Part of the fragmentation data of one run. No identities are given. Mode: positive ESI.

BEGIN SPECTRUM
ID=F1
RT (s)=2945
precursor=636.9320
| Mass | Relative intensity |
| --- | --- |
| 199.1960 | 14 |
| 229.7881 | 29 |
| 251.7278 | 41 |
| 265.3266 | 18 |
| 341.1630 | 16 |
| 341.8877 | 19 |
| 357.3481 | 13 |
| 363.8200 | 28 |
| 405.7765 | 15 |
| 407.8987 | 13 |
| 525.0903 | 100 |
| 577.3391 | 14 |
| 593.2149 | 36 |
| 615.2173 | 23 |
END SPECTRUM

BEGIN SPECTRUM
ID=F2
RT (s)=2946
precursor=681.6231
| Mass | Relative intensity |
| --- | --- |
| 221.2655 | 11 |
| 251.8361 | 12 |
| 341.3210 | 10 |
| 355.9532 | 17 |
| 377.8841 | 12 |
| 385.2918 | 11 |
| 399.9328 | 15 |
| 547.1473 | 67 |
| 629.1944 | 16 |
| 650.9935 | 11 |
| 651.7537 | 12 |
| 663.5468 | 43 |
| 664.5987 | 25 |
| 673.1700 | 100 |
END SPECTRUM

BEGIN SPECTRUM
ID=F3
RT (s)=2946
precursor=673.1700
| Mass | Relative intensity |
| --- | --- |
| 199.1781 | 11 |
| 221.2045 | 9 |
| 273.7772 | 20 |
| 341.3868 | 18 |
| 355.8094 | 38 |
| 378.0014 | 9 |
| 399.7183 | 17 |
| 443.8554 | 10 |
| 508.5690 | 9 |
| 547.0934 | 100 |
| 576.0205 | 9 |
| 629.1071 | 11 |
| 649.5446 | 10 |
| 651.0771 | 17 |
END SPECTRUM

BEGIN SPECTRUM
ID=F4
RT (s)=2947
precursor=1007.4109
| Mass | Relative intensity |
| --- | --- |
| 878.2957 | 18 |
| 918.9387 | 32 |
| 919.7949 | 17 |
| 922.2538 | 34 |
| 928.5996 | 24 |
| 962.4189 | 96 |
| 963.0832 | 21 |
| 969.6050 | 38 |
| 977.2171 | 52 |
| 987.5464 | 100 |
| 988.6174 | 49 |
| 989.5515 | 40 |
| 996.4787 | 18 |
| 1005.1044 | 24 |
END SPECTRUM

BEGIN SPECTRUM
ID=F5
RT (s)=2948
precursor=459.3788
| Mass | Relative intensity |
| --- | --- |
| 133.0648 | 100 |
| 177.0737 | 75 |
| 221.1501 | 39 |
| 265.1744 | 34 |
| 283.3170 | 10 |
| 309.2793 | 23 |
| 327.3214 | 10 |
| 353.2997 | 25 |
| 371.3401 | 52 |
| 372.4299 | 9 |
| 397.2698 | 6 |
| 415.3623 | 41 |
| 416.3957 | 9 |
| 441.3300 | 20 |
END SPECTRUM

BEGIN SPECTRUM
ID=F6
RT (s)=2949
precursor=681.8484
| Mass | Relative intensity |
| --- | --- |
| 177.2149 | 8 |
| 221.1046 | 7 |
| 356.0262 | 13 |
| 377.9993 | 12 |
| 385.3507 | 8 |
| 399.7645 | 11 |
| 547.1334 | 46 |
| 548.1943 | 7 |
| 629.2274 | 10 |
| 650.9783 | 7 |
| 663.5861 | 19 |
| 664.6465 | 16 |
| 673.2127 | 100 |
| 674.2532 | 8 |
END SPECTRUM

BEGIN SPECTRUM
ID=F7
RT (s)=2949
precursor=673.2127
| Mass | Relative intensity |
| --- | --- |
| 251.8698 | 18 |
| 273.8546 | 20 |
| 295.7789 | 17 |
| 333.8386 | 17 |
| 341.2600 | 15 |
| 355.9886 | 38 |
| 377.8659 | 19 |
| 385.3478 | 23 |
| 525.0580 | 16 |
| 538.3133 | 23 |
| 546.8425 | 100 |
| 547.6876 | 35 |
| 629.0952 | 32 |
| 650.9942 | 23 |
END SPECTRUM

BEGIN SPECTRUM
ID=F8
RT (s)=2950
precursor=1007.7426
| Mass | Relative intensity |
| --- | --- |
| 265.2228 | 10 |
| 627.5324 | 13 |
| 887.9299 | 10 |
| 913.6004 | 26 |
| 920.8889 | 60 |
| 962.6455 | 100 |
| 969.9554 | 55 |
| 977.2791 | 28 |
| 987.1294 | 11 |
| 987.9150 | 17 |
| 988.7376 | 16 |
| 989.5693 | 20 |
| 995.5630 | 14 |
| 1005.8237 | 28 |
END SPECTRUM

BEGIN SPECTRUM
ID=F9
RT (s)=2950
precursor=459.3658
| Mass | Relative intensity |
| --- | --- |
| 133.1309 | 100 |
| 175.1186 | 8 |
| 177.1272 | 86 |
| 221.0943 | 38 |
| 265.1698 | 38 |
| 283.2810 | 11 |
| 309.2538 | 30 |
| 327.1896 | 11 |
| 353.2207 | 31 |
| 371.3585 | 51 |
| 372.3922 | 8 |
| 415.4074 | 49 |
| 416.3879 | 10 |
| 441.3251 | 20 |
END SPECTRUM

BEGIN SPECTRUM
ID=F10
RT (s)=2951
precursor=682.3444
| Mass | Relative intensity |
| --- | --- |
| 221.1947 | 5 |
| 251.7549 | 6 |
| 295.9161 | 4 |
| 341.2783 | 4 |
| 378.0587 | 8 |
| 399.7736 | 5 |
| 546.8740 | 18 |
| 547.6175 | 11 |
| 651.2951 | 7 |
| 652.3644 | 4 |
| 663.6445 | 9 |
| 664.5519 | 8 |
| 673.1901 | 100 |
| 674.1836 | 10 |
END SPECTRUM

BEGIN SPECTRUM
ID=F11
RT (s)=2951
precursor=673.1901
| Mass | Relative intensity |
| --- | --- |
| 221.2267 | 18 |
| 229.8559 | 19 |
| 251.7708 | 22 |
| 333.9765 | 18 |
| 341.2828 | 16 |
| 355.8476 | 21 |
| 377.8196 | 21 |
| 385.2332 | 15 |
| 399.8453 | 16 |
| 538.7072 | 17 |
| 547.0450 | 100 |
| 629.1129 | 19 |
| 629.7680 | 11 |
| 651.2574 | 29 |
END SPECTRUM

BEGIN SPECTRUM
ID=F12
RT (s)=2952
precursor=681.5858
| Mass | Relative intensity |
| --- | --- |
| 221.2792 | 13 |
| 229.8171 | 12 |
| 341.3719 | 13 |
| 355.7075 | 13 |
| 378.0054 | 20 |
| 385.2314 | 12 |
| 546.8849 | 38 |
| 547.6273 | 27 |
| 628.9649 | 12 |
| 651.2988 | 14 |
| 663.5920 | 29 |
| 664.6161 | 23 |
| 672.4158 | 16 |
| 673.2258 | 100 |
END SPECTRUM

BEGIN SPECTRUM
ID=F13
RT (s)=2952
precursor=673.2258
| Mass | Relative intensity |
| --- | --- |
| 199.2508 | 14 |
| 229.8102 | 17 |
| 243.1581 | 9 |
| 334.1290 | 18 |
| 341.2599 | 10 |
| 355.7561 | 22 |
| 377.9018 | 17 |
| 385.3293 | 9 |
| 399.7021 | 23 |
| 546.9823 | 100 |
| 552.6219 | 11 |
| 607.1086 | 9 |
| 628.8699 | 10 |
| 650.9459 | 19 |
END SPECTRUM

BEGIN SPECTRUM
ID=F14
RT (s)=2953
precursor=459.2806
| Mass | Relative intensity |
| --- | --- |
| 133.1203 | 100 |
| 175.1313 | 9 |
| 177.1678 | 79 |
| 221.2585 | 36 |
| 223.2528 | 7 |
| 239.1923 | 9 |
| 265.2293 | 37 |
| 309.2138 | 29 |
| 327.3846 | 13 |
| 353.2542 | 28 |
| 371.3110 | 47 |
| 397.3286 | 8 |
| 415.2845 | 52 |
| 441.3175 | 20 |
END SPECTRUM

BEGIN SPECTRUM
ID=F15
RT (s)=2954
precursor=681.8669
| Mass | Relative intensity |
| --- | --- |
| 221.2487 | 7 |
| 229.8018 | 8 |
| 251.8679 | 9 |
| 341.3037 | 8 |
| 355.6813 | 8 |
| 378.0209 | 12 |
| 385.2889 | 9 |
| 400.0069 | 11 |
| 546.8602 | 28 |
| 547.5984 | 21 |
| 663.6213 | 15 |
| 664.6384 | 14 |
| 672.2946 | 11 |
| 673.3088 | 100 |
END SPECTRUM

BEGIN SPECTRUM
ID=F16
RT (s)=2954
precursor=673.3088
| Mass | Relative intensity |
| --- | --- |
| 177.2065 | 13 |
| 207.7749 | 17 |
| 221.2257 | 16 |
| 229.8385 | 19 |
| 265.3193 | 22 |
| 333.8606 | 14 |
| 355.8356 | 21 |
| 377.9294 | 28 |
| 399.7919 | 25 |
| 421.9792 | 15 |
| 538.3439 | 16 |
| 547.0259 | 100 |
| 628.8979 | 24 |
| 651.1241 | 33 |
END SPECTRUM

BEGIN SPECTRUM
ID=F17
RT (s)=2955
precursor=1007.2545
| Mass | Relative intensity |
| --- | --- |
| 706.7589 | 15 |
| 920.7535 | 38 |
| 921.7534 | 24 |
| 962.6260 | 32 |
| 966.4644 | 16 |
| 969.7913 | 24 |
| 970.9922 | 19 |
| 972.1863 | 14 |
| 977.0151 | 21 |
| 977.7529 | 15 |
| 987.6363 | 100 |
| 988.6519 | 55 |
| 993.0762 | 34 |
| 995.7173 | 33 |
END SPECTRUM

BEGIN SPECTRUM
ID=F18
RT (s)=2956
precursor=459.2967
| Mass | Relative intensity |
| --- | --- |
| 133.0658 | 100 |
| 177.0754 | 78 |
| 221.1197 | 31 |
| 239.2421 | 8 |
| 265.1548 | 39 |
| 283.3281 | 10 |
| 309.2211 | 23 |
| 327.2536 | 9 |
| 353.2411 | 27 |
| 371.3454 | 49 |
| 397.2821 | 9 |
| 415.3624 | 52 |
| 416.4653 | 9 |
| 441.3498 | 20 |
END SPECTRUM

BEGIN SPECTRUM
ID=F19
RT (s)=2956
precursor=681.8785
| Mass | Relative intensity |
| --- | --- |
| 221.1418 | 11 |
| 251.8582 | 14 |
| 273.8621 | 13 |
| 378.0028 | 17 |
| 385.2920 | 13 |
| 399.6725 | 11 |
| 547.0659 | 57 |
| 629.2570 | 15 |
| 651.2976 | 18 |
| 663.6625 | 26 |
| 664.5596 | 19 |
| 672.3481 | 17 |
| 673.0402 | 100 |
| 673.6643 | 53 |
END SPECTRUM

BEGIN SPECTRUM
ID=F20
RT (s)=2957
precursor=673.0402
| Mass | Relative intensity |
| --- | --- |
| 177.1671 | 29 |
| 221.2658 | 29 |
| 229.7729 | 21 |
| 251.8378 | 46 |
| 273.7513 | 19 |
| 309.3137 | 19 |
| 333.9025 | 17 |
| 355.6740 | 57 |
| 378.0066 | 26 |
| 385.2930 | 18 |
| 399.7445 | 26 |
| 538.5769 | 33 |
| 547.0522 | 100 |
| 628.9907 | 32 |
END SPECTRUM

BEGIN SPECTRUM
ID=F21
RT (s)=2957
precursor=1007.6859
| Mass | Relative intensity |
| --- | --- |
| 265.2299 | 17 |
| 887.7024 | 28 |
| 893.3547 | 18 |
| 913.9011 | 18 |
| 920.8515 | 100 |
| 962.6394 | 68 |
| 963.5560 | 16 |
| 969.8365 | 69 |
| 977.0530 | 18 |
| 977.9527 | 31 |
| 987.4912 | 13 |
| 988.8079 | 41 |
| 989.7772 | 19 |
| 1005.7073 | 26 |
END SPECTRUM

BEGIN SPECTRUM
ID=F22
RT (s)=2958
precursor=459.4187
| Mass | Relative intensity |
| --- | --- |
| 133.1453 | 100 |
| 134.1647 | 7 |
| 177.1709 | 81 |
| 221.2805 | 36 |
| 265.2839 | 39 |
| 309.3113 | 28 |
| 327.2820 | 12 |
| 353.3668 | 31 |
| 371.3004 | 54 |
| 397.2670 | 8 |
| 415.2962 | 48 |
| 416.3310 | 9 |
| 423.2302 | 8 |
| 441.1808 | 22 |
END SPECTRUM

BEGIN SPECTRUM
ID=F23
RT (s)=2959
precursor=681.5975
| Mass | Relative intensity |
| --- | --- |
| 221.1401 | 16 |
| 251.7176 | 16 |
| 273.8325 | 13 |
| 341.3219 | 14 |
| 355.9876 | 24 |
| 385.4590 | 13 |
| 399.9537 | 20 |
| 547.1046 | 73 |
| 651.1765 | 19 |
| 663.4830 | 35 |
| 664.4564 | 24 |
| 672.0738 | 24 |
| 672.9688 | 100 |
| 673.6322 | 44 |
END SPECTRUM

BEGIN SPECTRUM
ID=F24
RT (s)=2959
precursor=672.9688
| Mass | Relative intensity |
| --- | --- |
| 251.7771 | 45 |
| 265.3105 | 37 |
| 267.1246 | 21 |
| 355.4374 | 62 |
| 377.0360 | 22 |
| 385.3178 | 23 |
| 427.7691 | 21 |
| 546.8830 | 100 |
| 547.5125 | 25 |
| 608.4744 | 22 |
| 619.9185 | 22 |
| 629.0037 | 54 |
| 651.2976 | 29 |
| 652.6066 | 36 |
END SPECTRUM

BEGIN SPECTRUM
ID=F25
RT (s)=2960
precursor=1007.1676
| Mass | Relative intensity |
| --- | --- |
| 919.0193 | 40 |
| 919.6807 | 24 |
| 920.8248 | 30 |
| 921.7040 | 33 |
| 922.4860 | 24 |
| 928.6078 | 61 |
| 969.5172 | 34 |
| 971.5015 | 24 |
| 977.0413 | 45 |
| 987.6166 | 96 |
| 988.5486 | 100 |
| 989.5370 | 66 |
| 996.0192 | 45 |
| 1004.5713 | 31 |
END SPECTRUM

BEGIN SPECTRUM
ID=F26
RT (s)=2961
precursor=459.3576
| Mass | Relative intensity |
| --- | --- |
| 133.1295 | 100 |
| 177.1331 | 88 |
| 178.2050 | 7 |
| 221.1346 | 35 |
| 239.2538 | 8 |
| 265.2326 | 29 |
| 309.2878 | 26 |
| 327.3079 | 11 |
| 353.2771 | 24 |
| 371.3728 | 46 |
| 397.2485 | 8 |
| 415.4393 | 43 |
| 423.2063 | 9 |
| 441.3100 | 29 |
END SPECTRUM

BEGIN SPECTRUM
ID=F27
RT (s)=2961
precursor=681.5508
| Mass | Relative intensity |
| --- | --- |
| 251.8050 | 21 |
| 273.8304 | 18 |
| 355.9194 | 23 |
| 378.0136 | 25 |
| 385.2683 | 16 |
| 400.0438 | 19 |
| 547.0634 | 86 |
| 629.1729 | 23 |
| 651.2148 | 23 |
| 663.4420 | 45 |
| 664.5650 | 36 |
| 672.1865 | 37 |
| 673.0097 | 100 |
| 673.6796 | 46 |
END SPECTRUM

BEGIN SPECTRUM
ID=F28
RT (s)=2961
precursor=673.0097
| Mass | Relative intensity |
| --- | --- |
| 221.1687 | 24 |
| 251.0156 | 22 |
| 251.8583 | 28 |
| 265.1724 | 19 |
| 309.2849 | 19 |
| 333.9201 | 31 |
| 356.1920 | 40 |
| 377.8067 | 27 |
| 385.4519 | 23 |
| 538.2935 | 34 |
| 546.8384 | 100 |
| 547.4755 | 55 |
| 628.9474 | 56 |
| 651.2178 | 34 |
END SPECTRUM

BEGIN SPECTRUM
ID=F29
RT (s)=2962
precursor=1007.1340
| Mass | Relative intensity |
| --- | --- |
| 919.1448 | 17 |
| 920.8160 | 41 |
| 921.6953 | 18 |
| 945.0732 | 24 |
| 962.4645 | 21 |
| 963.2473 | 16 |
| 967.9045 | 33 |
| 987.6509 | 100 |
| 988.7055 | 49 |
| 989.6059 | 29 |
| 990.7019 | 22 |
| 994.1234 | 22 |
| 997.4399 | 15 |
| 1004.7457 | 17 |
END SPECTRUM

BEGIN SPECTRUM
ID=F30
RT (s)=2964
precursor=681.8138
| Mass | Relative intensity |
| --- | --- |
| 221.1895 | 12 |
| 295.8964 | 14 |
| 377.9929 | 11 |
| 385.2796 | 10 |
| 421.9856 | 9 |
| 546.8827 | 47 |
| 547.5861 | 31 |
| 629.1750 | 15 |
| 650.9719 | 12 |
| 663.5625 | 27 |
| 664.6368 | 18 |
| 672.3201 | 42 |
| 673.1034 | 100 |
| 673.7521 | 38 |
END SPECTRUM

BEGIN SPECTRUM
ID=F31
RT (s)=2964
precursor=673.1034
| Mass | Relative intensity |
| --- | --- |
| 229.8323 | 16 |
| 251.9178 | 19 |
| 333.8836 | 16 |
| 341.3585 | 11 |
| 353.3528 | 16 |
| 355.7348 | 24 |
| 385.3174 | 15 |
| 399.7453 | 18 |
| 422.2910 | 11 |
| 443.8246 | 10 |
| 546.8192 | 100 |
| 547.5607 | 30 |
| 629.4070 | 21 |
| 651.0313 | 27 |
END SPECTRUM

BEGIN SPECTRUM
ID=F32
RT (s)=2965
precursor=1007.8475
| Mass | Relative intensity |
| --- | --- |
| 364.3720 | 10 |
| 627.3601 | 13 |
| 726.6214 | 14 |
| 888.0479 | 15 |
| 913.7168 | 12 |
| 920.8191 | 100 |
| 962.8864 | 84 |
| 969.8062 | 82 |
| 977.0967 | 30 |
| 977.9363 | 15 |
| 988.4531 | 38 |
| 989.6359 | 16 |
| 991.6528 | 11 |
| 1005.6119 | 30 |
END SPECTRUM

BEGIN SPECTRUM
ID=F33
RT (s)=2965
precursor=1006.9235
| Mass | Relative intensity |
| --- | --- |
| 895.2109 | 19 |
| 921.6790 | 21 |
| 925.0854 | 25 |
| 928.5882 | 35 |
| 967.8938 | 60 |
| 969.9417 | 27 |
| 971.5005 | 17 |
| 977.6528 | 84 |
| 986.6797 | 19 |
| 987.7312 | 100 |
| 988.8963 | 28 |
| 989.8295 | 26 |
| 995.6390 | 40 |
| 1004.6557 | 28 |
END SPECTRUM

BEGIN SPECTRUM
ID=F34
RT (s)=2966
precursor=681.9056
| Mass | Relative intensity |
| --- | --- |
| 273.7777 | 11 |
| 356.0131 | 13 |
| 385.3961 | 12 |
| 400.0305 | 12 |
| 421.8445 | 11 |
| 547.1553 | 66 |
| 548.0497 | 13 |
| 628.9984 | 13 |
| 651.3755 | 14 |
| 663.4606 | 26 |
| 664.5834 | 25 |
| 672.2279 | 51 |
| 673.0149 | 100 |
| 673.8309 | 50 |
END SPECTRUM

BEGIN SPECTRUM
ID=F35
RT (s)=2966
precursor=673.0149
| Mass | Relative intensity |
| --- | --- |
| 177.1541 | 19 |
| 265.2740 | 11 |
| 273.8759 | 25 |
| 295.7541 | 23 |
| 355.8813 | 22 |
| 356.7776 | 8 |
| 377.9055 | 11 |
| 385.4179 | 14 |
| 399.6679 | 16 |
| 546.9877 | 100 |
| 547.9633 | 10 |
| 628.8376 | 15 |
| 651.2240 | 25 |
| 652.4055 | 10 |
END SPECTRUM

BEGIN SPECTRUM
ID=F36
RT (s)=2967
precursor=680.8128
| Mass | Relative intensity |
| --- | --- |
| 221.2195 | 18 |
| 251.7886 | 21 |
| 273.7615 | 19 |
| 295.9573 | 16 |
| 355.7095 | 22 |
| 377.9010 | 27 |
| 421.7448 | 15 |
| 547.1243 | 100 |
| 629.2031 | 24 |
| 650.8013 | 16 |
| 663.5555 | 46 |
| 664.7269 | 27 |
| 672.1829 | 38 |
| 673.2224 | 60 |
END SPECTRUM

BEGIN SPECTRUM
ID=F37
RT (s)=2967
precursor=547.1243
| Mass | Relative intensity |
| --- | --- |
| 207.7576 | 35 |
| 250.9695 | 26 |
| 251.7761 | 45 |
| 265.0018 | 14 |
| 296.1468 | 28 |
| 309.1709 | 14 |
| 353.2698 | 23 |
| 397.4029 | 20 |
| 494.2846 | 24 |
| 502.9249 | 18 |
| 503.7464 | 40 |
| 525.1046 | 53 |
| 538.3112 | 100 |
| 539.0162 | 49 |
END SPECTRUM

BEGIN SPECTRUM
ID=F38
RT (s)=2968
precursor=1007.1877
| Mass | Relative intensity |
| --- | --- |
| 793.3045 | 27 |
| 928.3535 | 62 |
| 960.8624 | 19 |
| 962.0721 | 26 |
| 962.8220 | 45 |
| 963.5650 | 21 |
| 969.6418 | 100 |
| 972.2911 | 25 |
| 978.1689 | 18 |
| 983.3745 | 30 |
| 987.5242 | 99 |
| 988.6621 | 77 |
| 989.6367 | 48 |
| 1005.1924 | 41 |
END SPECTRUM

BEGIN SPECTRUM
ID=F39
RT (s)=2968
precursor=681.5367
| Mass | Relative intensity |
| --- | --- |
| 177.1236 | 12 |
| 221.2170 | 11 |
| 273.6955 | 13 |
| 355.7026 | 12 |
| 377.9270 | 16 |
| 399.6784 | 15 |
| 547.1226 | 67 |
| 628.8653 | 12 |
| 651.1029 | 18 |
| 663.4783 | 32 |
| 664.5988 | 21 |
| 671.9248 | 35 |
| 672.9427 | 100 |
| 673.7305 | 24 |
END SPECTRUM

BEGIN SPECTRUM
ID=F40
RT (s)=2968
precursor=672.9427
| Mass | Relative intensity |
| --- | --- |
| 207.9344 | 16 |
| 221.1862 | 13 |
| 252.3010 | 18 |
| 265.1536 | 22 |
| 317.7413 | 17 |
| 355.8094 | 21 |
| 378.1139 | 18 |
| 503.2034 | 13 |
| 538.4189 | 25 |
| 547.1621 | 100 |
| 548.0221 | 16 |
| 628.9785 | 15 |
| 649.9755 | 27 |
| 651.1329 | 15 |
END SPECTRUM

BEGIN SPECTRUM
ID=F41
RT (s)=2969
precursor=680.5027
| Mass | Relative intensity |
| --- | --- |
| 177.1536 | 14 |
| 221.2396 | 13 |
| 265.2971 | 13 |
| 273.8133 | 22 |
| 355.9322 | 17 |
| 377.8292 | 13 |
| 399.7234 | 17 |
| 547.1027 | 100 |
| 629.1081 | 24 |
| 651.3174 | 17 |
| 663.4283 | 48 |
| 664.3993 | 14 |
| 672.2188 | 40 |
| 673.0117 | 26 |
END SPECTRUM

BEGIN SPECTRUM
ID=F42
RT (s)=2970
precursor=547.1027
| Mass | Relative intensity |
| --- | --- |
| 133.1678 | 19 |
| 177.1969 | 18 |
| 221.2735 | 25 |
| 243.2505 | 14 |
| 265.2573 | 33 |
| 309.3406 | 9 |
| 317.8749 | 10 |
| 353.4103 | 9 |
| 405.7704 | 10 |
| 449.9756 | 10 |
| 495.4388 | 9 |
| 502.9900 | 31 |
| 516.4376 | 20 |
| 538.5617 | 100 |
END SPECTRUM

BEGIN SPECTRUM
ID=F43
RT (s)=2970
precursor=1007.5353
| Mass | Relative intensity |
| --- | --- |
| 913.6955 | 62 |
| 919.0633 | 33 |
| 920.7995 | 100 |
| 923.0710 | 47 |
| 928.1194 | 30 |
| 962.7062 | 84 |
| 967.7610 | 34 |
| 969.8337 | 75 |
| 987.8773 | 54 |
| 988.8455 | 76 |
| 989.7915 | 45 |
| 995.6038 | 42 |
| 1004.8985 | 59 |
| 1005.8743 | 52 |
END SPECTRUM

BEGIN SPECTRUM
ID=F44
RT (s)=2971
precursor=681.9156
| Mass | Relative intensity |
| --- | --- |
| 177.1944 | 8 |
| 221.2754 | 10 |
| 251.8744 | 8 |
| 295.7719 | 10 |
| 377.9878 | 11 |
| 399.9160 | 11 |
| 546.8528 | 29 |
| 547.5998 | 23 |
| 629.3114 | 13 |
| 663.6469 | 17 |
| 664.6044 | 19 |
| 672.2210 | 67 |
| 673.2548 | 100 |
| 674.1404 | 8 |
END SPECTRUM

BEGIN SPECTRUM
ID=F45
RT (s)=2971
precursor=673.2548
| Mass | Relative intensity |
| --- | --- |
| 207.8357 | 18 |
| 229.7791 | 19 |
| 251.7683 | 21 |
| 333.8406 | 11 |
| 339.7620 | 14 |
| 341.2612 | 10 |
| 355.1010 | 15 |
| 355.9061 | 17 |
| 377.8531 | 11 |
| 399.7517 | 17 |
| 421.7135 | 12 |
| 547.0869 | 100 |
| 628.2968 | 33 |
| 651.0197 | 20 |
END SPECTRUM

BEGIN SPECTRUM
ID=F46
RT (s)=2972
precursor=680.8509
| Mass | Relative intensity |
| --- | --- |
| 177.1385 | 16 |
| 221.1580 | 18 |
| 251.8146 | 16 |
| 265.2795 | 14 |
| 296.0161 | 15 |
| 355.9733 | 18 |
| 400.0209 | 17 |
| 547.1576 | 100 |
| 629.2662 | 18 |
| 650.8513 | 18 |
| 663.5601 | 47 |
| 664.5532 | 22 |
| 671.9813 | 50 |
| 673.0682 | 70 |
END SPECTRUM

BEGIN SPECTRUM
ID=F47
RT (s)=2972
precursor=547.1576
| Mass | Relative intensity |
| --- | --- |
| 177.1491 | 32 |
| 221.2663 | 17 |
| 243.2054 | 23 |
| 251.7862 | 57 |
| 265.3270 | 15 |
| 273.8405 | 21 |
| 295.8533 | 21 |
| 353.3854 | 16 |
| 493.8952 | 11 |
| 494.7054 | 13 |
| 503.5715 | 29 |
| 524.8733 | 18 |
| 525.4982 | 9 |
| 538.5294 | 100 |
END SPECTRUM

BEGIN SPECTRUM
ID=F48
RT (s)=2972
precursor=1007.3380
| Mass | Relative intensity |
| --- | --- |
| 921.0237 | 39 |
| 922.1241 | 42 |
| 928.4402 | 28 |
| 962.6837 | 67 |
| 968.2239 | 15 |
| 968.9343 | 21 |
| 969.7486 | 38 |
| 987.4687 | 100 |
| 988.5482 | 32 |
| 989.4231 | 28 |
| 990.1355 | 19 |
| 995.6505 | 19 |
| 997.6077 | 16 |
| 1005.6287 | 25 |
END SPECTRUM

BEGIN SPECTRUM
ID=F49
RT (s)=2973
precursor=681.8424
| Mass | Relative intensity |
| --- | --- |
| 221.1804 | 10 |
| 229.8036 | 10 |
| 251.7735 | 11 |
| 273.8733 | 12 |
| 377.8105 | 10 |
| 399.7520 | 9 |
| 546.9593 | 34 |
| 547.6204 | 27 |
| 629.2809 | 10 |
| 650.9233 | 8 |
| 663.6219 | 25 |
| 664.6743 | 11 |
| 672.2401 | 85 |
| 673.1965 | 100 |
END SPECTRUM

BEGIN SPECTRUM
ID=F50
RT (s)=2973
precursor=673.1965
| Mass | Relative intensity |
| --- | --- |
| 177.2023 | 20 |
| 251.7832 | 36 |
| 265.2900 | 15 |
| 273.7673 | 18 |
| 309.3087 | 20 |
| 333.8317 | 17 |
| 355.6815 | 40 |
| 399.9647 | 14 |
| 421.0446 | 16 |
| 538.3083 | 23 |
| 546.8830 | 100 |
| 547.5833 | 54 |
| 628.9205 | 14 |
| 650.8733 | 42 |
END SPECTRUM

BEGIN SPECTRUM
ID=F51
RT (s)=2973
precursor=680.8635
| Mass | Relative intensity |
| --- | --- |
| 221.2731 | 17 |
| 229.8870 | 14 |
| 265.2910 | 12 |
| 273.9088 | 15 |
| 355.8705 | 15 |
| 378.0459 | 13 |
| 385.3096 | 12 |
| 547.0993 | 100 |
| 628.8915 | 13 |
| 651.2809 | 17 |
| 663.5424 | 48 |
| 664.6130 | 17 |
| 672.2026 | 81 |
| 672.9885 | 44 |
END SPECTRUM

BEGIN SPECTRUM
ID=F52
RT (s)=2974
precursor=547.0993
| Mass | Relative intensity |
| --- | --- |
| 223.1468 | 11 |
| 229.8269 | 35 |
| 239.3005 | 11 |
| 243.2422 | 16 |
| 251.7228 | 37 |
| 295.7908 | 32 |
| 309.2473 | 13 |
| 427.9307 | 11 |
| 441.3511 | 12 |
| 503.0833 | 58 |
| 525.0169 | 20 |
| 525.6248 | 9 |
| 538.4442 | 100 |
| 539.1594 | 18 |
END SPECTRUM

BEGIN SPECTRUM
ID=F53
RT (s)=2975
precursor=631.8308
| Mass | Relative intensity |
| --- | --- |
| 235.1145 | 4 |
| 249.0688 | 9 |
| 251.7736 | 8 |
| 327.7036 | 6 |
| 349.9657 | 7 |
| 371.7062 | 5 |
| 406.3673 | 19 |
| 524.8477 | 19 |
| 525.6313 | 15 |
| 579.1334 | 8 |
| 601.1917 | 4 |
| 614.6671 | 5 |
| 623.0842 | 100 |
| 624.0756 | 9 |
END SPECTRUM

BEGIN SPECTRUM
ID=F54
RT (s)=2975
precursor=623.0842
| Mass | Relative intensity |
| --- | --- |
| 207.8470 | 12 |
| 251.7292 | 20 |
| 273.8859 | 14 |
| 305.9030 | 20 |
| 327.6590 | 28 |
| 329.3274 | 17 |
| 349.9385 | 31 |
| 371.8326 | 21 |
| 494.2210 | 13 |
| 516.3138 | 16 |
| 524.9941 | 100 |
| 525.9820 | 13 |
| 579.1762 | 24 |
| 600.8680 | 16 |
END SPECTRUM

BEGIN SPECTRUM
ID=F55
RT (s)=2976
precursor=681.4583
| Mass | Relative intensity |
| --- | --- |
| 177.1516 | 9 |
| 221.1945 | 8 |
| 295.8116 | 12 |
| 377.9403 | 10 |
| 385.3240 | 7 |
| 399.6657 | 9 |
| 546.9543 | 37 |
| 547.5728 | 25 |
| 629.2499 | 9 |
| 650.9786 | 8 |
| 663.6015 | 24 |
| 664.6970 | 13 |
| 672.1360 | 100 |
| 673.2183 | 62 |
END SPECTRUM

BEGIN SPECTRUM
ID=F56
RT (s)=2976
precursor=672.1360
| Mass | Relative intensity |
| --- | --- |
| 177.1037 | 24 |
| 221.2014 | 17 |
| 251.7484 | 29 |
| 273.7366 | 18 |
| 340.9740 | 15 |
| 354.9568 | 22 |
| 356.0211 | 20 |
| 383.2345 | 14 |
| 398.9227 | 29 |
| 538.5759 | 17 |
| 546.9094 | 100 |
| 547.6317 | 42 |
| 628.0328 | 30 |
| 650.2390 | 34 |
END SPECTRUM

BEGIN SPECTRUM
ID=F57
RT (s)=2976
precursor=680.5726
| Mass | Relative intensity |
| --- | --- |
| 177.1854 | 19 |
| 221.2093 | 17 |
| 251.8092 | 16 |
| 273.7850 | 20 |
| 295.8586 | 21 |
| 355.9200 | 18 |
| 378.1462 | 17 |
| 546.9006 | 86 |
| 547.5550 | 41 |
| 628.2286 | 16 |
| 650.8295 | 18 |
| 663.5943 | 65 |
| 672.2410 | 100 |
| 673.2462 | 36 |
END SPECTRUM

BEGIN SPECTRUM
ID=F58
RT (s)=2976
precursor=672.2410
| Mass | Relative intensity |
| --- | --- |
| 177.1629 | 13 |
| 221.2418 | 28 |
| 229.7699 | 11 |
| 273.8160 | 31 |
| 317.8358 | 10 |
| 333.7877 | 11 |
| 354.7411 | 15 |
| 376.7296 | 11 |
| 383.4174 | 12 |
| 398.8988 | 13 |
| 546.9943 | 100 |
| 552.9810 | 10 |
| 628.2023 | 26 |
| 672.2366 | 11 |
END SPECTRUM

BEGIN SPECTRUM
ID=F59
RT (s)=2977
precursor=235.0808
| Mass | Relative intensity |
| --- | --- |
| 167.1276 | 3 |
| 199.0804 | 27 |
| 217.1205 | 100 |
| 217.9517 | 7 |
END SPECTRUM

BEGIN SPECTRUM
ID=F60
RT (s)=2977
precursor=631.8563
| Mass | Relative intensity |
| --- | --- |
| 221.1666 | 6 |
| 249.1129 | 11 |
| 327.8941 | 13 |
| 329.3070 | 7 |
| 349.7537 | 9 |
| 371.9471 | 10 |
| 406.4378 | 25 |
| 525.1647 | 41 |
| 526.2234 | 7 |
| 579.1750 | 11 |
| 601.1291 | 9 |
| 614.2819 | 7 |
| 623.0444 | 100 |
| 623.7330 | 54 |
END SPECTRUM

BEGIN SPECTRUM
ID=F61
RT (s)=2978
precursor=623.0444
| Mass | Relative intensity |
| --- | --- |
| 221.1763 | 32 |
| 229.8323 | 18 |
| 243.2892 | 19 |
| 273.7377 | 21 |
| 295.7180 | 14 |
| 305.7573 | 19 |
| 327.6633 | 16 |
| 329.3368 | 16 |
| 349.7615 | 30 |
| 371.8581 | 28 |
| 450.3928 | 12 |
| 525.0665 | 100 |
| 579.1332 | 27 |
| 601.0899 | 24 |
END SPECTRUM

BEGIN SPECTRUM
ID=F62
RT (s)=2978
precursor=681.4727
| Mass | Relative intensity |
| --- | --- |
| 177.2055 | 9 |
| 221.2590 | 10 |
| 251.7429 | 11 |
| 295.8047 | 10 |
| 377.9657 | 9 |
| 399.8910 | 10 |
| 547.1170 | 64 |
| 548.0753 | 15 |
| 650.8991 | 9 |
| 663.4938 | 41 |
| 664.5524 | 20 |
| 671.9321 | 93 |
| 672.8221 | 100 |
| 673.7839 | 18 |
END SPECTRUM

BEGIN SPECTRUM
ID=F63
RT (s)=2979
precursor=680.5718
| Mass | Relative intensity |
| --- | --- |
| 177.2272 | 16 |
| 221.2591 | 22 |
| 273.8434 | 22 |
| 377.0464 | 18 |
| 399.6587 | 17 |
| 546.8761 | 88 |
| 547.6778 | 46 |
| 628.8585 | 32 |
| 650.1741 | 24 |
| 651.2405 | 21 |
| 663.3859 | 63 |
| 664.3031 | 15 |
| 672.0120 | 100 |
| 672.8062 | 62 |
END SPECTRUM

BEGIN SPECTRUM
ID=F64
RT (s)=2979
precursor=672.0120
| Mass | Relative intensity |
| --- | --- |
| 221.2211 | 23 |
| 251.8178 | 31 |
| 294.8465 | 13 |
| 295.6857 | 22 |
| 354.9126 | 19 |
| 383.4730 | 12 |
| 398.8220 | 20 |
| 420.8941 | 35 |
| 450.0679 | 16 |
| 503.4473 | 18 |
| 538.3385 | 29 |
| 546.8710 | 100 |
| 547.4926 | 28 |
| 628.0427 | 22 |
END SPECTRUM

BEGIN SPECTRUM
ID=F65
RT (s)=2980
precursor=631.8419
| Mass | Relative intensity |
| --- | --- |
| 235.2151 | 6 |
| 249.1313 | 12 |
| 251.8337 | 8 |
| 273.7401 | 7 |
| 327.8818 | 8 |
| 349.9602 | 9 |
| 371.9426 | 8 |
| 393.8585 | 7 |
| 406.4574 | 24 |
| 525.0833 | 39 |
| 526.0358 | 8 |
| 579.1740 | 10 |
| 623.0428 | 100 |
| 623.6520 | 51 |
END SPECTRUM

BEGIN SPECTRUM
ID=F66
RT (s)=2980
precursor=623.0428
| Mass | Relative intensity |
| --- | --- |
| 221.2005 | 36 |
| 265.3127 | 18 |
| 273.8718 | 27 |
| 295.7993 | 28 |
| 305.6966 | 15 |
| 327.8255 | 46 |
| 329.3462 | 21 |
| 349.8207 | 33 |
| 371.8832 | 27 |
| 516.2677 | 16 |
| 516.9910 | 16 |
| 525.1259 | 100 |
| 579.0064 | 45 |
| 600.9924 | 25 |
END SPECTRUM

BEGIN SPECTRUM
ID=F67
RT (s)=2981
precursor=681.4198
| Mass | Relative intensity |
| --- | --- |
| 221.2010 | 11 |
| 265.1849 | 8 |
| 273.8309 | 10 |
| 295.7490 | 8 |
| 355.6875 | 7 |
| 547.0607 | 54 |
| 548.1901 | 10 |
| 628.8257 | 9 |
| 650.2260 | 10 |
| 663.3307 | 23 |
| 664.3550 | 13 |
| 672.0754 | 100 |
| 672.8380 | 65 |
| 673.7330 | 12 |
END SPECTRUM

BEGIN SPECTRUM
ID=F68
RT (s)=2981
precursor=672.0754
| Mass | Relative intensity |
| --- | --- |
| 177.1908 | 14 |
| 208.0395 | 15 |
| 221.1554 | 25 |
| 229.7451 | 33 |
| 243.2582 | 12 |
| 251.8710 | 21 |
| 265.1842 | 12 |
| 317.7934 | 13 |
| 538.4879 | 35 |
| 546.9371 | 100 |
| 547.6858 | 42 |
| 596.5831 | 13 |
| 627.9843 | 24 |
| 650.2289 | 17 |
END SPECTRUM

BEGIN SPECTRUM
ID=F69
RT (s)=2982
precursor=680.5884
| Mass | Relative intensity |
| --- | --- |
| 177.1646 | 16 |
| 221.2308 | 22 |
| 229.8412 | 16 |
| 273.8449 | 27 |
| 317.7875 | 13 |
| 355.0038 | 12 |
| 377.0916 | 17 |
| 398.8247 | 13 |
| 547.1359 | 100 |
| 628.2907 | 20 |
| 650.2396 | 18 |
| 663.5507 | 44 |
| 671.9927 | 78 |
| 672.7634 | 51 |
END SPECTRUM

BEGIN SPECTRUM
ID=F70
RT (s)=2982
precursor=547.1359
| Mass | Relative intensity |
| --- | --- |
| 177.1808 | 24 |
| 229.8229 | 41 |
| 243.1396 | 14 |
| 265.1183 | 11 |
| 273.7953 | 35 |
| 295.7758 | 25 |
| 309.2000 | 20 |
| 310.1507 | 9 |
| 353.2516 | 14 |
| 442.0685 | 9 |
| 503.2343 | 12 |
| 525.0666 | 47 |
| 538.3719 | 100 |
| 539.2131 | 15 |
END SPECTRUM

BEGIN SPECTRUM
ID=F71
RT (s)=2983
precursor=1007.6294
| Mass | Relative intensity |
| --- | --- |
| 913.7440 | 30 |
| 919.1572 | 29 |
| 920.8998 | 30 |
| 922.1259 | 28 |
| 962.4721 | 100 |
| 963.2529 | 28 |
| 969.8768 | 53 |
| 977.3036 | 31 |
| 987.7805 | 22 |
| 988.6486 | 15 |
| 989.7995 | 18 |
| 990.7033 | 16 |
| 995.6907 | 41 |
| 1005.9909 | 23 |
END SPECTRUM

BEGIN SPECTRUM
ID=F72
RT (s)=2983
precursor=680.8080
| Mass | Relative intensity |
| --- | --- |
| 177.2029 | 14 |
| 221.1983 | 22 |
| 229.8186 | 16 |
| 251.8079 | 20 |
| 273.7844 | 24 |
| 339.3748 | 13 |
| 547.1148 | 93 |
| 628.1854 | 19 |
| 629.2152 | 14 |
| 650.2634 | 17 |
| 663.4385 | 40 |
| 664.3953 | 15 |
| 671.9691 | 100 |
| 672.7460 | 71 |
END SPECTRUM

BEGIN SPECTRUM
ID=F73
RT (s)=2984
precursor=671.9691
| Mass | Relative intensity |
| --- | --- |
| 199.2568 | 9 |
| 221.1852 | 13 |
| 229.7738 | 10 |
| 265.1591 | 19 |
| 273.8524 | 9 |
| 295.8794 | 9 |
| 354.9192 | 14 |
| 377.1848 | 14 |
| 398.8821 | 14 |
| 420.8315 | 9 |
| 546.8960 | 100 |
| 547.5786 | 9 |
| 628.1710 | 20 |
| 650.0449 | 18 |
END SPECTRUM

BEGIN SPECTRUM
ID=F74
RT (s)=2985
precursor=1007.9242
| Mass | Relative intensity |
| --- | --- |
| 265.2161 | 22 |
| 627.5532 | 13 |
| 914.0839 | 29 |
| 920.9592 | 100 |
| 922.4665 | 18 |
| 962.6743 | 49 |
| 968.5203 | 14 |
| 969.9780 | 69 |
| 977.2615 | 34 |
| 988.5427 | 48 |
| 989.4465 | 38 |
| 995.6330 | 49 |
| 1002.2283 | 15 |
| 1005.8329 | 22 |
END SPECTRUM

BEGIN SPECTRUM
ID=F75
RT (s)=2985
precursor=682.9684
| Mass | Relative intensity |
| --- | --- |
| 177.1763 | 3 |
| 221.1605 | 3 |
| 229.7432 | 3 |
| 251.7886 | 4 |
| 273.9398 | 4 |
| 295.9118 | 4 |
| 547.1276 | 16 |
| 628.2065 | 3 |
| 650.7861 | 3 |
| 663.6659 | 3 |
| 664.6411 | 4 |
| 672.2168 | 100 |
| 673.2426 | 44 |
| 674.2584 | 5 |
END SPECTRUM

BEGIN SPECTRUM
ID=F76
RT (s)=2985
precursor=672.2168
| Mass | Relative intensity |
| --- | --- |
| 199.1570 | 9 |
| 221.1125 | 15 |
| 229.8426 | 25 |
| 273.8363 | 16 |
| 353.3051 | 12 |
| 354.7405 | 17 |
| 376.9550 | 21 |
| 383.0965 | 11 |
| 524.9373 | 9 |
| 538.5213 | 14 |
| 547.0761 | 100 |
| 548.0264 | 10 |
| 628.1690 | 33 |
| 650.2629 | 32 |
END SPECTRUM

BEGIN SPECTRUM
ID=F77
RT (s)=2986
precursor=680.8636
| Mass | Relative intensity |
| --- | --- |
| 177.1554 | 10 |
| 221.1910 | 12 |
| 251.8072 | 12 |
| 265.1755 | 7 |
| 383.4443 | 8 |
| 471.6794 | 6 |
| 546.9251 | 36 |
| 547.5886 | 24 |
| 628.1703 | 14 |
| 650.1959 | 13 |
| 651.3940 | 6 |
| 663.6455 | 13 |
| 672.1591 | 100 |
| 673.3007 | 15 |
END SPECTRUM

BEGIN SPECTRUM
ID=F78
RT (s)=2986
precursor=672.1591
| Mass | Relative intensity |
| --- | --- |
| 177.2111 | 10 |
| 221.1940 | 27 |
| 251.7805 | 20 |
| 264.9635 | 10 |
| 309.0710 | 8 |
| 339.6701 | 10 |
| 354.9386 | 22 |
| 376.6723 | 12 |
| 515.7390 | 10 |
| 525.0011 | 11 |
| 538.2750 | 16 |
| 546.9151 | 100 |
| 547.5336 | 31 |
| 628.2996 | 21 |
END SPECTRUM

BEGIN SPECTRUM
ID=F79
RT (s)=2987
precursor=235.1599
| Mass | Relative intensity |
| --- | --- |
| 95.0369 | 4 |
| 102.9463 | 16 |
| 199.1775 | 15 |
| 217.1828 | 100 |
END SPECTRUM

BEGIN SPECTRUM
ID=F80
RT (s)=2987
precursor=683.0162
| Mass | Relative intensity |
| --- | --- |
| 177.1365 | 3 |
| 221.1323 | 3 |
| 229.8311 | 4 |
| 273.8058 | 3 |
| 377.1378 | 3 |
| 547.1301 | 19 |
| 548.1044 | 5 |
| 628.7531 | 4 |
| 650.3055 | 3 |
| 651.3040 | 3 |
| 664.4593 | 6 |
| 672.0115 | 49 |
| 672.7292 | 100 |
| 673.7473 | 17 |
END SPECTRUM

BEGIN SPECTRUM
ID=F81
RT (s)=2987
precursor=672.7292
| Mass | Relative intensity |
| --- | --- |
| 177.1933 | 15 |
| 221.2328 | 27 |
| 229.9563 | 17 |
| 251.7239 | 15 |
| 265.1536 | 9 |
| 354.8127 | 13 |
| 376.8073 | 10 |
| 399.2222 | 9 |
| 525.1887 | 9 |
| 538.9653 | 10 |
| 547.1547 | 100 |
| 548.0460 | 10 |
| 628.2613 | 22 |
| 650.2065 | 18 |
END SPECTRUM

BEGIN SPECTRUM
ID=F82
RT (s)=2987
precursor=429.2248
| Mass | Relative intensity |
| --- | --- |
| 235.1213 | 100 |
| 269.1608 | 7 |
| 287.3052 | 4 |
| 336.3961 | 13 |
| 356.2935 | 3 |
| 366.2570 | 8 |
| 367.2217 | 2 |
| 382.3650 | 23 |
| 384.4055 | 11 |
| 409.1169 | 5 |
| 410.0396 | 6 |
| 411.2412 | 20 |
| 412.2056 | 27 |
| 413.2186 | 4 |
END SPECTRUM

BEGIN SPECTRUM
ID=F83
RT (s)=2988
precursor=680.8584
| Mass | Relative intensity |
| --- | --- |
| 229.8487 | 7 |
| 251.7199 | 7 |
| 273.7492 | 9 |
| 339.4133 | 9 |
| 354.9510 | 8 |
| 383.2976 | 7 |
| 398.7993 | 7 |
| 547.0436 | 52 |
| 548.0453 | 7 |
| 628.8062 | 9 |
| 650.3006 | 8 |
| 663.7392 | 19 |
| 672.2297 | 100 |
| 673.1639 | 9 |
END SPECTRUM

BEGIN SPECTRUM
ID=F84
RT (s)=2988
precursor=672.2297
| Mass | Relative intensity |
| --- | --- |
| 221.2093 | 11 |
| 229.9141 | 13 |
| 251.7340 | 16 |
| 265.1364 | 11 |
| 273.7773 | 15 |
| 295.7481 | 16 |
| 355.1201 | 12 |
| 377.0324 | 12 |
| 398.7882 | 14 |
| 515.7734 | 14 |
| 538.2556 | 12 |
| 547.0262 | 100 |
| 628.3604 | 18 |
| 649.9974 | 12 |
END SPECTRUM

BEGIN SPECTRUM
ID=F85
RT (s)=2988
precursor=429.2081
| Mass | Relative intensity |
| --- | --- |
| 235.0589 | 100 |
| 269.1945 | 5 |
| 287.1396 | 4 |
| 336.4013 | 14 |
| 337.4135 | 5 |
| 366.4048 | 9 |
| 381.4590 | 8 |
| 382.3135 | 21 |
| 383.2720 | 8 |
| 384.2281 | 13 |
| 385.3374 | 4 |
| 409.3125 | 7 |
| 411.1818 | 17 |
| 412.1063 | 29 |
END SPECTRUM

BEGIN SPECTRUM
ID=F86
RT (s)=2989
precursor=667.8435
| Mass | Relative intensity |
| --- | --- |
| 221.1247 | 10 |
| 229.8726 | 9 |
| 251.7348 | 13 |
| 273.7618 | 12 |
| 341.9333 | 18 |
| 357.4253 | 11 |
| 363.9572 | 17 |
| 407.8666 | 9 |
| 547.1584 | 56 |
| 614.9464 | 9 |
| 649.4614 | 9 |
| 650.4036 | 12 |
| 658.9028 | 100 |
| 659.7150 | 44 |
END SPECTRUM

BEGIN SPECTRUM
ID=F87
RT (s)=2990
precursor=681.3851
| Mass | Relative intensity |
| --- | --- |
| 221.2684 | 5 |
| 251.7611 | 6 |
| 339.3994 | 5 |
| 355.0436 | 5 |
| 383.4536 | 6 |
| 398.9123 | 6 |
| 546.9445 | 22 |
| 547.5915 | 15 |
| 628.2846 | 8 |
| 650.1584 | 6 |
| 663.5201 | 15 |
| 664.5754 | 5 |
| 672.1915 | 100 |
| 673.1938 | 15 |
END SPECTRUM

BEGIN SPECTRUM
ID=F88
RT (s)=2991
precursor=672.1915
| Mass | Relative intensity |
| --- | --- |
| 177.2127 | 12 |
| 221.2622 | 18 |
| 251.8622 | 16 |
| 265.2485 | 13 |
| 339.2783 | 13 |
| 354.9356 | 9 |
| 376.8647 | 21 |
| 516.0519 | 9 |
| 538.2642 | 15 |
| 546.9987 | 100 |
| 603.5440 | 9 |
| 628.0266 | 22 |
| 650.2301 | 28 |
| 652.5883 | 11 |
END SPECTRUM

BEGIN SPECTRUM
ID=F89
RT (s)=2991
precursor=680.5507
| Mass | Relative intensity |
| --- | --- |
| 221.2177 | 10 |
| 229.7472 | 9 |
| 265.1734 | 7 |
| 273.8741 | 13 |
| 377.0642 | 12 |
| 383.2976 | 8 |
| 420.8167 | 7 |
| 538.6246 | 6 |
| 547.1025 | 75 |
| 627.9547 | 6 |
| 628.7786 | 7 |
| 650.3640 | 16 |
| 663.4893 | 17 |
| 672.1959 | 100 |
END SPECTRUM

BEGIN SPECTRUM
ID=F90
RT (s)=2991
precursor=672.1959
| Mass | Relative intensity |
| --- | --- |
| 221.2222 | 18 |
| 229.8876 | 13 |
| 309.2953 | 8 |
| 354.8535 | 14 |
| 377.1890 | 25 |
| 427.9312 | 9 |
| 442.8871 | 8 |
| 471.5553 | 12 |
| 547.0589 | 100 |
| 618.9056 | 11 |
| 627.9395 | 8 |
| 628.8141 | 8 |
| 648.7680 | 8 |
| 652.4556 | 17 |
END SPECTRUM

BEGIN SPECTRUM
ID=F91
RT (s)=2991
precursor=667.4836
| Mass | Relative intensity |
| --- | --- |
| 177.1758 | 15 |
| 221.2658 | 21 |
| 229.8697 | 14 |
| 273.7481 | 16 |
| 341.9674 | 21 |
| 357.2695 | 15 |
| 363.9231 | 27 |
| 407.9631 | 15 |
| 547.1127 | 98 |
| 615.2056 | 25 |
| 637.1878 | 22 |
| 650.7430 | 16 |
| 658.9742 | 100 |
| 659.6486 | 45 |
END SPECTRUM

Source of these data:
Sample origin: Halalkaliarchaeum desulfuricum
Mass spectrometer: LTQ XL
Material: archaeal biomass lipid extract
Setting: hypersaline lake isolate
Project: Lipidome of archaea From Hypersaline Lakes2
